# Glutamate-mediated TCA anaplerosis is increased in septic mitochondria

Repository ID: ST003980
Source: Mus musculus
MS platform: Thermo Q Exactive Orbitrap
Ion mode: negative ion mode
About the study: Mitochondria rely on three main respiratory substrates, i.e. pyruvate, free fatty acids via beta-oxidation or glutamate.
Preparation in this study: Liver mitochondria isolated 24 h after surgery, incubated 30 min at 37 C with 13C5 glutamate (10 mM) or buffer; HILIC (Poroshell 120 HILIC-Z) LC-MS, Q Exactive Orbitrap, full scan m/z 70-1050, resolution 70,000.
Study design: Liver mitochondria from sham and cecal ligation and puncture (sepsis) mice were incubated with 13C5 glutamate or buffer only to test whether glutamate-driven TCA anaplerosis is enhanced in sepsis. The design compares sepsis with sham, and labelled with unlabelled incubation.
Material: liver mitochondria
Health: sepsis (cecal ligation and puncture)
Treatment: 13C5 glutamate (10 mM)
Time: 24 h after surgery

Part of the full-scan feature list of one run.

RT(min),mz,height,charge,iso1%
27.69,312.219,2.2e5,-,-
27.71,321.130,6.1e5,-,-
27.71,263.166,4.8e5,1,17
27.71,242.141,3.7e5,-,-
27.71,143.072,2.7e5,-,-
27.71,282.208,4.0e6,1,18
27.71,239.127,2.3e6,1,13
27.71,158.127,1.7e6,1,5
27.71,141.092,7.5e5,1,8
27.72,169.087,1.2e6,1,11
27.73,547.329,6.7e5,1,35
27.75,381.193,1.4e6,1,22
27.75,407.281,3.6e5,-,-
27.76,321.172,5.5e5,1,19
27.76,490.314,2.9e5,1,29
27.76,311.170,2.5e5,-,-
27.77,408.311,1.2e6,1,25
27.78,197.098,5.6e5,1,17
27.79,278.177,1.0e6,1,17
27.79,366.272,3.5e5,-,-
27.80,514.286,2.2e6,1,26
27.80,447.272,3.7e5,1,26
27.81,87.045,5.2e6,-,-
27.81,241.182,4.0e5,1,16
27.81,194.083,3.3e5,-,-
27.82,360.240,2.7e5,-,-
27.84,447.136,1.6e6,1,20
27.84,299.235,1.6e6,1,19
27.84,275.166,5.0e5,1,20
27.84,300.219,4.4e5,1,15
27.84,359.235,2.3e5,-,-
27.86,169.124,2.6e5,-,-
27.87,211.135,4.1e5,-,-
27.89,235.135,1.8e6,1,14
27.90,263.166,2.6e5,-,-
27.90,324.292,2.5e5,1,26
27.93,227.214,4.7e5,1,17
27.93,270.208,3.5e5,1,18
27.94,329.245,4.2e5,1,20
28.00,87.045,5.1e6,-,-
28.00,344.245,1.8e6,1,18
28.01,210.151,4.3e6,-,-
28.01,419.293,4.8e5,1,28
28.02,284.224,3.0e5,1,18
28.03,257.224,4.6e5,1,17
28.03,342.229,3.3e5,-,-
28.03,494.398,2.5e5,1,25
28.04,467.351,6.0e5,1,30
28.04,317.245,5.6e5,1,18
28.05,226.182,2.6e5,-,-
28.05,283.111,2.3e5,-,-
28.08,87.045,4.9e6,-,-
28.08,394.184,2.7e6,1,19
28.08,126.129,1.5e6,1,8
28.08,298.203,1.1e6,1,18
28.08,461.361,5.6e5,1,27
28.08,515.408,4.8e5,1,24
28.08,298.164,4.1e5,-,-
28.08,412.269,3.7e5,1,26
28.08,562.453,3.6e5,1,35
28.08,531.403,3.6e5,1,28
28.08,536.431,3.3e5,1,42
28.08,284.185,3.1e5,-,-
28.08,356.206,2.7e5,-,-
28.08,315.155,2.7e5,-,-
28.09,483.343,1.6e6,1,26
28.09,565.346,5.3e5,1,37
28.09,325.149,3.3e5,-,-
28.09,514.449,3.3e5,1,35
28.09,476.187,3.2e5,1,22
28.10,352.172,2.6e5,-,-
28.10,434.176,2.3e5,-,-
28.12,626.428,8.3e5,1,35
28.12,555.356,4.7e5,1,32
28.13,431.222,1.8e6,1,23
28.13,477.249,1.1e6,1,27
28.13,531.334,4.3e5,1,35
28.13,622.397,3.2e5,1,33
28.13,458.241,2.3e5,-,-
28.13,239.166,2.2e5,-,-
28.14,280.193,8.1e5,1,20
28.14,499.293,3.0e5,1,29
28.14,356.245,2.7e5,-,-
28.14,316.269,2.2e5,-,-
28.15,337.287,2.4e6,-,-
28.16,277.145,6.3e5,1,16
28.16,349.239,4.5e5,1,23
28.17,87.045,4.6e6,-,-
28.17,315.266,1.3e6,-,-
28.17,206.156,1.0e6,1,13
28.17,290.177,4.9e5,1,26
28.17,365.246,4.3e5,1,27
28.17,285.117,3.6e5,-,-
28.17,233.155,2.4e5,-,-
28.18,365.268,1.7e6,-,-
28.18,338.290,4.6e5,-,-
28.19,393.229,3.6e6,1,23
28.20,193.124,5.4e5,-,-
28.21,143.072,2.6e5,-,-
28.22,581.242,2.9e5,1,40
